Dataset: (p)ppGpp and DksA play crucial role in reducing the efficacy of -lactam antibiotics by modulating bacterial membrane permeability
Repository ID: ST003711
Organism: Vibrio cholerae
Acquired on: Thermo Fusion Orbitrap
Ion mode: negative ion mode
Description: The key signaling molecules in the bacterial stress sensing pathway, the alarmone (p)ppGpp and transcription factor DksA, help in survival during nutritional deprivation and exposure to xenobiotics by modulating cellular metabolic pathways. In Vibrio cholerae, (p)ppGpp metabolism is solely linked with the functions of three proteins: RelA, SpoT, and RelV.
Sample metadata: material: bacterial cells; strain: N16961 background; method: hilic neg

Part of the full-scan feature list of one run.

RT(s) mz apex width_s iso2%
547 279.2331 5.7e3 143 -
550 108.9018 5.1e4 85 -
550 322.8014 5.0e3 103 -
550 134.9444 4.9e3 11 -
550 152.0464 4.8e3 62 -
552 224.7904 4.9e3 27 -
552 220.7929 4.8e3 96 -
556 460.9153 5.5e3 35 -
556 420.7787 4.9e3 21 -
556 530.8499 4.9e3 154 -
557 116.9594 9.2e3 170 -
557 180.8399 9.0e3 21 -
559 550.8136 1.0e4 62 -
559 338.8935 5.3e3 14 -
561 158.9700 3.2e4 469 -
561 339.2001 6.1e3 145 -
561 143.9784 5.6e3 221 -
563 416.8413 8.2e3 83 -
563 202.0263 5.1e3 126 -
565 101.0242 4.8e4 7 -
565 588.7511 7.2e3 58 -
566 89.0242 5.4e4 136 -
566 127.0399 6.8e3 128 -
566 173.0818 5.7e3 117 -
568 272.8381 6.7e3 154 -
568 128.9594 6.6e3 140 -
568 257.2399 5.8e3 136 -
575 450.8386 1.6e4 266 -
575 548.8158 1.1e4 172 -
575 502.7242 5.4e3 69 -
577 180.8400 9.8e3 66 -
577 452.8365 8.3e3 254 -
579 115.0399 4.1e4 50 -
579 134.0471 4.1e4 64 -
579 167.0713 4.9e3 11 -
580 171.8742 6.1e3 177 -
580 418.7241 5.3e3 28 -
582 428.8568 7.3e3 190 -
582 584.7927 4.8e3 7 -
584 213.1497 7.2e3 19 -
